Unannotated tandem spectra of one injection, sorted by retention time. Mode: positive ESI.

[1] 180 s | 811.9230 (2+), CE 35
666.1899: 7
666.9842: 12
680.1461: 27
680.9413: 49
723.2723: 17
723.9606: 4
728.2066: 6
736.7153: 31
737.3530: 100
738.0408: 20
788.9410: 29
789.8589: 3
794.1815: 14
802.6867: 6
996.4222: 4
1065.5797: 4
1066.4436: 5
1067.3896: 7
1164.4777: 6
1165.4906: 14
1166.5229: 19
1222.5665: 7
1223.6128: 9

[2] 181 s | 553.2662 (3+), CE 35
425.9441: 25
451.3488: 17
457.1031: 35
460.5372: 10
468.3729: 18
473.6321: 13
481.2620: 16
498.3066: 15
503.9944: 11
518.3647: 13
526.3183: 10
527.3973: 11
528.1591: 16
529.5560: 11
532.2575: 23
533.6964: 15
538.3829: 19
541.8367: 45
547.7335: 15
575.5135: 37
621.6960: 15
622.5211: 22
630.5689: 11
631.7779: 52
632.5755: 29
676.2607: 20
676.9770: 21
680.5063: 12
681.5292: 14
690.5575: 100
691.3821: 18
701.2962: 22
702.1174: 22
724.3556: 10
732.9058: 25
747.1255: 13

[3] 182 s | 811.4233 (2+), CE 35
665.9190: 7
666.5707: 15
680.1873: 54
680.9619: 24
722.7993: 12
723.5884: 6
728.0643: 8
736.7493: 100
737.5009: 45
788.5325: 21
793.5704: 14
794.5748: 3
802.1478: 5
994.4217: 3
995.5400: 5
1065.4880: 6
1066.5026: 7
1164.3671: 8
1165.5669: 19
1166.4716: 8
1221.5120: 4
1222.5369: 10
1223.5364: 3

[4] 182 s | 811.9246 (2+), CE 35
308.1629: 3
666.2010: 11
666.9520: 15
680.3057: 38
681.0290: 52
722.7330: 6
723.4986: 22
728.6942: 5
736.8878: 65
737.5714: 100
738.5296: 4
788.9391: 33
793.7836: 7
794.4490: 11
802.4467: 5
803.1139: 4
995.3079: 3
996.3990: 4
1066.3877: 7
1067.4282: 10
1164.4653: 7
1165.4807: 15
1166.5042: 20
1167.5403: 4
1222.5673: 7
1223.5079: 10

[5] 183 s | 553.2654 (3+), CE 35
425.8885: 19
451.3946: 12
456.9857: 24
466.4935: 8
468.1574: 7
481.0970: 9
489.9371: 11
498.5766: 10
504.5740: 13
510.5505: 11
527.7610: 13
529.5151: 13
532.1417: 18
532.9459: 8
533.7477: 23
538.5041: 19
541.7631: 32
575.4709: 29
583.3403: 8
610.1742: 7
622.0621: 32
623.0534: 8
630.3824: 7
631.9511: 59
632.8975: 9
676.4850: 27
677.4965: 9
680.3501: 8
682.1474: 18
690.5263: 100
691.3947: 14
701.5328: 30
724.4973: 10
733.0793: 24
746.9598: 16
820.9838: 12

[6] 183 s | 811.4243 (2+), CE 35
666.4344: 10
680.3856: 57
722.9700: 16
728.4402: 4
736.4595: 21
737.0716: 100
788.5413: 21
793.2753: 4
794.0218: 7
802.2499: 4
994.4685: 3
1066.5339: 7
1164.5198: 9
1165.4679: 16
1166.5879: 5
1221.4188: 4
1222.5569: 8

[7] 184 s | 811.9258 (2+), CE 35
666.0577: 5
666.7407: 13
667.5009: 5
680.0854: 22
680.8735: 48
682.1051: 3
722.7946: 6
723.5607: 14
728.6323: 6
736.7990: 48
737.5116: 100
738.3885: 4
789.0005: 31
794.1133: 13
795.0056: 3
995.4924: 3
996.5368: 4
1065.4680: 4
1066.4290: 6
1067.4475: 6
1164.5229: 6
1165.5546: 10
1166.5061: 18
1222.5011: 4
1223.4692: 9

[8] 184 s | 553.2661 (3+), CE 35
425.9728: 37
451.4230: 20
457.1311: 29
460.6963: 18
466.4681: 16
480.9796: 22
482.0950: 17
490.0267: 22
504.5527: 17
519.1848: 18
528.3403: 19
529.5367: 23
532.1694: 25
533.1943: 21
534.0316: 25
538.5349: 32
542.0814: 52
547.2867: 34
575.4607: 64
621.9249: 34
623.0261: 15
630.5815: 21
632.0349: 74
632.9661: 21
668.7929: 14
676.5294: 59
677.9384: 15
681.6265: 40
682.6240: 22
690.3233: 86
690.9739: 100
701.5836: 47
732.7836: 19
733.5018: 18
746.8359: 23
747.6290: 17

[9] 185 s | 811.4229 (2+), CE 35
666.4329: 16
679.9130: 18
680.5337: 50
681.5455: 4
722.8213: 13
723.5961: 4
728.4750: 4
736.7407: 100
737.5906: 31
788.6211: 23
793.5237: 11
794.3090: 3
995.3853: 4
1065.6060: 4
1066.4747: 9
1164.6459: 8
1165.5968: 19
1166.6321: 5
1222.5480: 8

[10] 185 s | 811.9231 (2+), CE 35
666.5547: 17
680.5626: 66
681.4667: 9
722.7824: 6
723.4040: 7
728.4761: 6
736.8333: 48
737.4944: 100
738.4343: 5
788.7787: 23
789.4782: 9
794.2280: 14
802.7108: 7
996.4545: 4
1066.5375: 6
1067.5654: 7
1164.5477: 5
1165.5261: 12
1166.5260: 17
1167.4833: 3
1222.5991: 5
1223.5894: 6

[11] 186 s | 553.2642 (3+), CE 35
425.7390: 8
426.3973: 8
451.4803: 18
457.2216: 24
460.6304: 11
466.5098: 10
467.8223: 8
468.4860: 7
473.7540: 10
481.1644: 13
498.2192: 8
504.5775: 11
519.8608: 7
530.0164: 9
532.1275: 21
533.5457: 24
536.1863: 7
538.4592: 16
541.9270: 41
575.4993: 42
583.3312: 9
621.6871: 15
622.4598: 14
630.4194: 12
631.7499: 36
632.4868: 28
667.9825: 10
676.4930: 45
681.2298: 7
681.8391: 12
690.5161: 100
691.4548: 17
701.4440: 22
702.2405: 13
733.1052: 29
747.0369: 21

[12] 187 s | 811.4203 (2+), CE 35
666.1498: 14
680.2270: 61
680.9781: 16
722.4979: 3
723.1277: 11
728.2402: 6
736.7946: 100
737.4847: 35
788.5445: 23
793.7113: 10
794.5574: 3
802.5162: 3
994.3696: 3
995.3623: 3
1065.5034: 5
1066.5043: 7
1164.6411: 8
1165.5593: 19
1166.4596: 7
1221.5063: 4
1222.5537: 8

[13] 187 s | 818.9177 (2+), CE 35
455.0415: 6
472.2490: 16
571.2434: 7
642.2774: 6
666.0677: 29
680.0742: 76
680.9698: 13
687.9984: 10
722.6266: 20
727.5656: 9
730.6289: 7
736.5190: 92
737.4777: 12
744.5145: 30
777.7966: 55
778.5159: 39
786.4176: 91
787.0231: 100
795.9822: 15
800.7952: 14
801.4616: 20
808.3239: 7
809.6600: 7
994.4915: 16
995.5621: 6
1065.4258: 27
1066.5219: 16
1136.5422: 7
1164.4835: 63
1165.5789: 39
1166.5137: 6
1221.4854: 23
1222.5525: 13
1223.6182: 7
1358.5602: 13
1359.5944: 8

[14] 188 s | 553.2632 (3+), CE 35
426.0174: 17
451.5731: 14
457.1350: 18
460.7266: 7
466.4611: 10
467.8582: 8
481.1710: 11
489.9028: 11
498.2482: 11
519.4489: 10
527.8194: 13
529.5832: 8
532.3193: 13
533.3754: 16
534.1696: 8
538.5471: 17
542.0078: 32
547.0953: 8
575.4079: 37
583.3221: 10
621.6313: 13
623.0609: 14
631.9473: 46
668.6947: 12
676.3126: 20
676.9887: 12
680.4619: 9
681.7057: 19
690.4786: 100
691.3056: 15
701.2965: 17
702.0652: 15
724.6292: 8
733.0686: 19
747.5239: 9
821.1141: 9

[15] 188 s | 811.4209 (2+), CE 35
666.4979: 11
680.2365: 49
680.9509: 13
722.7677: 10
723.4833: 5
728.2883: 6
736.5079: 24
737.1703: 100
788.3484: 14
789.0579: 9
793.9775: 10
995.5515: 3
1065.3153: 3
1066.4449: 8
1067.5504: 4
1164.4893: 7
1165.5355: 16
1166.5087: 5
1222.4519: 8

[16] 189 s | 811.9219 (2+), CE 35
666.1511: 8
666.9103: 15
671.6330: 5
680.1729: 31
680.9506: 60
681.8988: 5
714.7559: 3
723.1313: 22
724.0336: 3
728.5178: 7
736.6269: 37
737.3211: 100
737.9603: 21
788.9423: 28
793.7585: 9
794.4512: 17
802.6999: 5
1066.4282: 10
1067.5215: 7
1164.7526: 5
1165.7261: 11
1166.5851: 18
1167.5066: 4
1221.3793: 3
1222.5385: 8
1223.5238: 8
1224.5029: 5

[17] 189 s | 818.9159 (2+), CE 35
308.1740: 4
442.0121: 4
455.2352: 4
472.2604: 7
571.3077: 4
642.3322: 5
666.0740: 17
679.7548: 26
680.5060: 28
722.5340: 12
727.5705: 3
736.2809: 47
737.0439: 32
744.2091: 8
744.9918: 9
777.7902: 31
778.5242: 23
786.6159: 100
787.5004: 11
796.0453: 5
801.1241: 21
802.0702: 6
808.3819: 4
809.5824: 6
994.4247: 9
995.4754: 4
1065.4552: 17
1066.5776: 5
1136.5183: 4
1164.4775: 42
1165.4587: 19
1166.5599: 4
1221.5027: 12
1222.6006: 8
1358.5665: 5
1359.5879: 4

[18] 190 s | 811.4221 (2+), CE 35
308.1516: 3
666.2161: 14
667.0311: 5
680.2287: 57
681.0087: 16
722.8364: 13
723.6003: 4
728.1707: 7
736.7043: 100
737.4617: 36
788.4152: 28
793.5710: 11
802.0706: 5
995.4021: 3
1065.4467: 5
1066.4348: 7
1067.5767: 3
1164.5391: 10
1165.5051: 19
1166.5609: 6
1221.6199: 4
1222.5288: 8
1223.4666: 3

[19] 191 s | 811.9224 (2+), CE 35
308.2769: 3
666.1019: 7
666.9463: 14
680.3402: 36
681.0609: 39
722.8527: 5
723.6175: 15
728.1534: 6
728.9588: 4
736.6221: 33
737.3500: 100
737.9990: 24
788.9065: 26
789.6188: 8
794.0723: 12
802.3273: 4
1066.3971: 5
1067.5269: 8
1164.4346: 5
1165.4609: 14
1166.5155: 17
1222.5630: 6
1223.5383: 9

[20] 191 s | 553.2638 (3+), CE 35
425.9094: 17
451.4366: 11
457.2010: 14
460.6755: 7
468.0963: 9
490.0652: 10
498.4357: 9
504.7863: 14
518.4797: 8
519.8608: 12
526.3812: 10
527.5295: 9
529.6292: 8
532.2380: 20
533.6230: 30
536.1172: 7
538.5904: 16
541.4135: 9
542.1198: 31
547.3701: 13
575.5005: 31
583.3903: 8
622.0375: 15
623.1005: 11
631.9737: 52
632.8500: 10
676.5186: 34
677.5446: 12
681.6719: 13
682.4866: 10
690.5066: 100
691.4501: 24
701.5200: 21
733.1093: 24
746.9598: 15
820.9580: 8

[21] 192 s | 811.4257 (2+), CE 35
666.1950: 10
667.0135: 5
680.1830: 49
680.9771: 18
722.8002: 10
723.5772: 4
728.1819: 8
736.7774: 100
737.4885: 32
788.4658: 22
789.2581: 4
793.5565: 7
802.2899: 5
995.4805: 4
1065.3835: 5
1066.4939: 8
1164.4388: 8
1165.4871: 15
1166.5072: 7
1222.5059: 6

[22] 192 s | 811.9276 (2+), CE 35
666.7449: 13
680.2039: 17
680.9685: 35
722.8021: 5
723.4741: 12
728.1962: 5
729.0402: 4
736.7037: 27
737.5837: 100
788.9450: 21
794.1379: 10
795.0381: 4
802.5880: 4
996.4327: 3
1065.6157: 4
1066.4731: 4
1067.4221: 3
1164.6338: 5
1165.6270: 10
1166.5421: 12
1167.5073: 5
1222.5457: 4
1223.4971: 7

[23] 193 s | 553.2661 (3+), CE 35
425.9448: 17
451.4254: 16
456.8549: 14
460.6414: 11
468.3142: 14
481.6012: 17
489.9702: 14
504.5662: 10
518.4256: 7
519.6719: 12
527.9117: 13
529.4908: 14
532.1031: 15
532.8911: 9
533.7762: 23
538.3951: 24
541.7456: 36
542.5120: 14
575.3949: 42
583.2115: 9
621.9857: 20
623.0995: 13
630.2498: 8
632.0085: 51
632.9391: 11
667.8813: 11
669.0281: 9
676.4903: 30
681.6639: 22
682.3587: 10
690.5261: 100
691.4725: 12
701.6028: 32
732.8546: 22
733.5121: 16
746.9181: 19

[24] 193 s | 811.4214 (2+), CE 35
666.1871: 11
667.0201: 5
680.1951: 49
680.8597: 15
722.7800: 14
723.6616: 4
727.9996: 8
736.7656: 100
737.5101: 36
788.2946: 17
789.0185: 9
793.5493: 12
802.1057: 6
995.4980: 6
1065.5042: 5
1066.4344: 7
1164.6829: 9
1165.5599: 19
1166.4868: 7
1221.4292: 4
1222.4904: 10
1223.6143: 3

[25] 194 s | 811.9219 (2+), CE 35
666.1163: 7
667.0001: 11
680.3721: 26
681.0734: 28
722.7469: 5
723.4317: 14
728.5582: 6
737.1446: 100
737.9291: 18
789.0278: 18
794.0939: 12
802.5856: 4
1066.5643: 6
1067.5299: 7
1164.5529: 5
1165.5494: 10
1166.5284: 10
1222.6027: 4
1223.5703: 6

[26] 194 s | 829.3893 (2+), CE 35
344.3364: 4
538.4547: 3
583.3364: 100
584.3836: 16
610.3270: 3
629.2134: 4
631.8620: 7
632.4817: 3
644.9957: 6
662.7479: 4
664.1895: 4
680.3057: 10
692.3524: 7
701.1130: 15
709.9102: 23
710.5200: 7
797.7050: 14
799.8975: 4
808.4634: 8
812.0571: 25
812.9147: 5
820.8151: 6
850.4279: 8
876.2682: 4
960.4090: 6
961.2645: 4
978.3845: 7
987.5215: 4
1040.6456: 4
1057.4248: 13
1058.2831: 40
1059.4030: 15
1075.4160: 24
1076.4810: 8
1619.7235: 8
1620.8370: 6

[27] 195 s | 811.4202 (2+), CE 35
666.1837: 11
666.9373: 4
680.2411: 44
680.9942: 13
722.7963: 9
723.4548: 4
728.0569: 6
736.9253: 100
737.9752: 5
788.4731: 17
793.6722: 10
801.9728: 4
1065.4326: 3
1066.4424: 7
1164.4890: 6
1165.4668: 14
1166.4974: 5
1221.4440: 3
1222.4756: 8

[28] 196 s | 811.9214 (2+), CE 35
666.6927: 17
672.0059: 3
680.1675: 25
680.9739: 48
722.7091: 6
723.4761: 15
728.6120: 10
736.8737: 72
737.5602: 100
738.4383: 4
789.0295: 36
794.0765: 12
803.0048: 4
995.4113: 3
996.4516: 3
1065.4211: 4
1066.4370: 6
1067.4421: 6
1164.4689: 5
1165.5552: 13
1166.5557: 20
1167.5031: 5
1222.5388: 6
1223.5381: 9

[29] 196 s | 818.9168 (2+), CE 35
442.0214: 6
472.2382: 9
571.3108: 5
642.2918: 5
665.7830: 13
666.4875: 10
680.0582: 49
681.0193: 8
688.0621: 8
722.6439: 12
728.6684: 4
736.5544: 71
737.4998: 8
744.2429: 8
744.9260: 7
764.3587: 5
777.2840: 7
778.0377: 47
779.0563: 7
786.6829: 100
787.5439: 16
795.8248: 5
801.2297: 13
808.3918: 8
809.5451: 5
994.4367: 11
1065.4580: 13
1066.3950: 9
1137.5684: 4
1164.4500: 44
1165.4456: 19
1166.5642: 5
1221.5491: 9
1222.5425: 8
1358.6376: 6
1359.6163: 5

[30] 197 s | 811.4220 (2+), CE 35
665.9088: 6
666.5684: 12
679.9283: 15
680.6005: 51
722.7806: 14
723.5156: 5
727.8093: 4
728.4360: 4
736.7844: 100
737.4661: 32
788.5462: 25
793.1149: 3
794.0692: 9
802.0081: 5
995.4290: 4
1065.4019: 5
1066.4625: 7
1164.4880: 8
1165.4904: 18
1166.5146: 7
1221.6046: 4
1222.4802: 7

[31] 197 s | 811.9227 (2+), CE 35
308.1234: 3
665.9839: 5
666.8470: 13
680.2448: 26
680.9566: 47
723.1785: 16
728.0811: 5
728.9107: 4
736.7385: 49
737.4630: 100
788.8373: 19
789.4814: 7
794.1378: 14
802.6065: 5
1065.4309: 4
1066.6218: 4
1067.5698: 6
1164.4711: 4
1165.5038: 11
1166.4752: 18
1167.4226: 5
1222.5645: 5
1223.4626: 8

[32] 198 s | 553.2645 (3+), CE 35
425.6641: 20
426.4457: 17
451.4299: 29
457.2070: 25
460.5773: 15
468.1426: 16
473.6870: 10
481.1330: 16
489.3995: 14
494.7509: 13
520.2821: 11
530.0253: 18
532.1104: 36
533.5994: 27
538.2997: 22
541.9002: 52
547.7159: 14
575.3043: 33
575.9661: 18
583.4133: 13
621.7454: 19
622.5014: 14
623.4116: 12
630.4437: 11
631.7576: 36
632.3638: 24
633.0515: 11
676.4840: 33
681.5755: 29
690.3432: 100
690.9905: 43
701.5074: 32
732.8889: 29
733.5746: 12
746.8392: 24
821.1142: 15

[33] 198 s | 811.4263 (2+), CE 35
666.5560: 13
680.2562: 43
680.9693: 18
722.9502: 16
728.2032: 6
736.7603: 100
737.5450: 30
788.4676: 19
789.3583: 3
793.6307: 13
802.0663: 4
995.4222: 3
1065.6323: 5
1066.5364: 6
1164.4799: 8
1165.5281: 19
1166.4901: 5
1221.5819: 4
1222.5383: 8
1223.4756: 3

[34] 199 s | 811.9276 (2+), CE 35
308.1213: 4
666.0076: 5
666.9993: 12
679.9330: 12
680.7203: 50
681.4348: 11
723.2875: 9
723.9688: 4
728.6506: 6
736.6555: 36
737.4323: 100
738.4461: 4
788.8420: 19
789.4776: 7
793.9296: 6
794.5370: 7
802.5870: 5
995.4029: 3
1066.5015: 8
1067.4563: 6
1164.4489: 4
1165.5815: 15
1166.5328: 12
1167.5961: 3
1221.6003: 4
1222.5762: 7
1223.5894: 7

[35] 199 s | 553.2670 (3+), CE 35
425.8583: 16
451.3660: 11
456.9721: 20
460.6448: 12
466.4546: 8
473.8177: 7
481.2400: 7
489.9410: 10
490.9036: 7
495.0632: 7
498.2339: 9
505.0855: 7
527.8133: 10
529.2538: 12
530.0392: 9
532.4954: 12
533.6605: 14
538.4340: 12
541.9588: 31
575.4467: 31
583.4271: 8
621.7537: 16
622.5381: 14
631.8000: 35
632.5764: 23
667.8706: 7
676.5943: 30
677.5575: 7
681.6126: 11
690.5195: 100
701.6127: 24
724.3348: 7
732.8260: 11
733.5062: 22
747.0634: 17
821.1572: 9

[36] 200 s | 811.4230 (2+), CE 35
308.2078: 3
666.2560: 12
667.0412: 4
680.2686: 49
681.0083: 17
722.7897: 15
723.5670: 4
727.8242: 4
736.7752: 100
737.4797: 35
788.4606: 24
789.3980: 5
793.6808: 12
794.5388: 4
802.0944: 5
995.4520: 4
1065.4165: 4
1066.4198: 7
1164.4658: 8
1165.4609: 21
1166.5020: 7
1221.4766: 3
1222.4924: 11
1223.5093: 3

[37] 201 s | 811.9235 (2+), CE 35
666.2889: 8
667.0396: 8
672.5563: 3
680.1532: 21
680.9465: 48
723.3235: 12
724.0889: 5
728.4525: 9
736.7697: 41
737.4822: 100
738.4739: 3
788.8395: 19
789.6212: 7
794.0926: 13
802.7606: 5
1065.5592: 3
1066.6858: 5
1067.5593: 5
1164.5481: 6
1165.5372: 11
1166.4456: 13
1222.4823: 5
1223.4865: 5

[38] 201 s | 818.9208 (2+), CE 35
308.1876: 5
439.8876: 5
441.9262: 7
472.2578: 12
571.4089: 6
665.7919: 9
666.4400: 8
680.0531: 52
680.9813: 9
687.8423: 6
722.5935: 12
723.5447: 5
727.8079: 6
736.4964: 59
737.4472: 21
744.4962: 17
778.0709: 63
778.9999: 7
786.6041: 100
787.4865: 21
801.1458: 16
802.0373: 10
808.4340: 7
994.3410: 8
995.4789: 5
1065.4089: 13
1066.4401: 10
1163.8815: 5
1164.5369: 37
1165.5420: 22
1166.5361: 5
1221.4175: 15
1222.5544: 9
1223.5586: 4
1358.5161: 9
1359.6669: 8

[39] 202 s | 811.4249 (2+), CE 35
308.2048: 4
666.2720: 16
667.0026: 3
680.3837: 66
681.4324: 5
722.9560: 15
736.7849: 100
737.5007: 35
788.5139: 24
793.2776: 8
794.0209: 10
802.2227: 5
994.5606: 3
995.5084: 6
1065.5479: 6
1066.4348: 9
1164.5641: 12
1165.4982: 20
1166.6587: 7
1221.4930: 4
1222.5331: 8
1223.5956: 3

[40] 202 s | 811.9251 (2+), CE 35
666.0416: 7
666.9009: 10
680.2005: 20
680.9629: 40
722.3657: 3
723.3829: 14
728.7982: 3
736.6791: 23
737.4715: 100
788.9921: 20
794.2748: 10
1065.5371: 3
1066.4623: 5
1067.4250: 6
1164.5687: 5
1165.5223: 9
1166.5823: 15
1167.5448: 3
1222.6021: 3
1223.5737: 5

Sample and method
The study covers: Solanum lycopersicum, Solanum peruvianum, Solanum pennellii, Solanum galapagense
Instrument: LTQ-FT (Thermo Fisher Scientific)
Sample: cultivar: LA0372; tissue: fruit; organism: Solanum peruvianum
Dataset: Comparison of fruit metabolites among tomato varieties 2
